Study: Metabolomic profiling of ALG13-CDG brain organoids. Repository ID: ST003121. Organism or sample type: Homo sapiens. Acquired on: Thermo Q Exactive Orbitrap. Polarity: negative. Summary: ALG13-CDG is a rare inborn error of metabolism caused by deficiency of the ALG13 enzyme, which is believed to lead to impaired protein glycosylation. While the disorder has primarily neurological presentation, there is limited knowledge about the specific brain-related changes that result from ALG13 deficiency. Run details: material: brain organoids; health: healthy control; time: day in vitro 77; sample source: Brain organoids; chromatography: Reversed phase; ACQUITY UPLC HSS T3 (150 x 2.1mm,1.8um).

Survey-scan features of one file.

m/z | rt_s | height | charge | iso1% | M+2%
493.365 | 1604 | 6.1e5 | - | - | -
380.244 | 1606 | 6.4e5 | - | - | -
281.223 | 1606 | 1.4e7 | 1 | 16 | -
312.290 | 1606 | 1.2e7 | - | - | -
306.207 | 1606 | 7.8e6 | 1 | 19 | -
655.480 | 1606 | 5.3e5 | - | - | -
185.043 | 1606 | 4.3e5 | - | - | -
256.192 | 1607 | 3.0e6 | 1 | 15 | -
327.228 | 1607 | 1.5e6 | 1 | 24 | -
317.199 | 1607 | 1.2e6 | 1 | 18 | 35
212.166 | 1607 | 9.1e6 | 1 | 12 | -
128.108 | 1607 | 2.9e6 | 1 | 9 | -
302.189 | 1607 | 7.5e5 | - | - | -
313.294 | 1608 | 2.4e6 | 1 | 11 | -
358.223 | 1609 | 2.6e6 | 1 | 19 | -
356.207 | 1609 | 1.9e6 | 1 | 20 | -
508.376 | 1609 | 6.3e5 | - | - | -
384.242 | 1609 | 5.4e5 | - | - | -
342.300 | 1609 | 5.2e6 | 1 | 21 | -
379.223 | 1609 | 4.1e5 | - | - | -
374.218 | 1610 | 1.1e6 | - | - | -
317.223 | 1610 | 4.4e5 | - | - | -
313.213 | 1611 | 4.1e6 | 1 | 17 | -
257.187 | 1611 | 8.4e5 | - | - | -
373.234 | 1611 | 8.1e5 | - | - | -
347.233 | 1611 | 6.3e5 | - | - | -
423.322 | 1611 | 6.2e5 | - | - | -
301.205 | 1613 | 1.3e6 | - | - | -
311.234 | 1613 | 1.1e6 | - | - | -
525.355 | 1613 | 5.0e5 | - | - | -
303.202 | 1613 | 4.6e5 | - | - | -
325.249 | 1613 | 5.1e6 | 1 | 20 | -
295.238 | 1613 | 1.4e6 | 1 | 18 | -
395.291 | 1614 | 4.9e6 | 1 | 23 | -
394.352 | 1614 | 1.7e6 | 1 | 13 | -
355.296 | 1614 | 4.1e5 | - | - | -
115.077 | 1614 | 1.6e6 | - | - | -
429.325 | 1614 | 7.7e5 | - | - | -
371.247 | 1614 | 4.5e5 | - | - | -
324.217 | 1615 | 1.3e6 | - | - | -
492.381 | 1615 | 4.8e5 | - | - | -
453.370 | 1615 | 9.8e6 | 1 | 27 | 5
439.354 | 1615 | 9.7e5 | - | - | -
393.348 | 1616 | 7.0e6 | - | - | -
290.197 | 1616 | 3.8e6 | 1 | 17 | -
337.285 | 1616 | 2.4e6 | 1 | 22 | -
357.275 | 1616 | 1.4e6 | 1 | 22 | -
266.232 | 1617 | 9.6e6 | 1 | 8 | -
413.302 | 1617 | 3.6e6 | 1 | 23 | -
397.307 | 1617 | 2.4e6 | 1 | 25 | -
265.181 | 1617 | 1.2e6 | - | - | -
260.186 | 1617 | 7.5e5 | - | - | -
275.186 | 1617 | 1.6e6 | - | - | -
125.097 | 1618 | 1.2e6 | - | - | -
200.166 | 1618 | 1.0e6 | - | - | -
367.243 | 1618 | 4.5e5 | - | - | -
350.194 | 1619 | 4.3e5 | - | - | -
87.044 | 1620 | 5.3e6 | - | - | -
467.186 | 1620 | 2.8e6 | 1 | 19 | -
128.108 | 1620 | 2.8e6 | 1 | 8 | -
368.258 | 1620 | 1.8e6 | - | - | -
636.459 | 1620 | 8.6e5 | 1 | 33 | -
716.532 | 1620 | 8.0e5 | 1 | 51 | -
463.248 | 1620 | 5.6e5 | - | - | -
666.470 | 1620 | 5.2e5 | - | - | -
403.237 | 1620 | 5.0e5 | - | - | -
735.527 | 1621 | 8.6e6 | 1 | 43 | 10
449.263 | 1621 | 4.2e6 | 1 | 24 | -
757.508 | 1621 | 1.1e6 | 1 | 44 | -
594.413 | 1621 | 9.1e5 | 1 | 41 | -
650.475 | 1621 | 7.4e5 | 1 | 35 | -
633.496 | 1621 | 5.8e5 | - | - | -
310.221 | 1621 | 6.9e5 | - | - | -
578.418 | 1621 | 5.0e5 | - | - | -
280.179 | 1622 | 4.8e5 | - | - | -
369.239 | 1622 | 2.9e6 | 1 | 21 | -
315.228 | 1622 | 1.8e6 | 1 | 19 | -
677.486 | 1622 | 1.4e6 | 1 | 35 | -
717.516 | 1622 | 9.3e5 | 1 | 48 | -
332.270 | 1622 | 8.1e5 | - | - | -
309.218 | 1623 | 4.1e6 | - | - | -
293.187 | 1623 | 2.0e6 | 1 | 17 | -
648.459 | 1623 | 5.5e5 | 1 | 39 | -
355.223 | 1624 | 9.1e5 | - | - | -
295.202 | 1625 | 5.0e6 | 1 | 16 | -
285.218 | 1625 | 6.8e5 | - | - | -
367.276 | 1625 | 4.2e5 | - | - | -
263.213 | 1625 | 3.5e6 | - | - | -
480.345 | 1625 | 2.3e6 | - | - | -
395.328 | 1625 | 5.9e5 | - | - | -
239.126 | 1625 | 4.9e5 | - | - | -
663.470 | 1626 | 6.3e5 | 1 | 38 | -
699.534 | 1626 | 4.6e5 | - | - | -
169.087 | 1626 | 9.2e5 | - | - | -
394.260 | 1626 | 7.4e5 | - | - | -
264.216 | 1627 | 6.2e5 | - | - | -
245.187 | 1627 | 7.1e6 | - | - | -
220.134 | 1627 | 8.8e5 | - | - | -
481.348 | 1627 | 6.7e5 | - | - | -
339.264 | 1627 | 6.0e5 | - | - | -
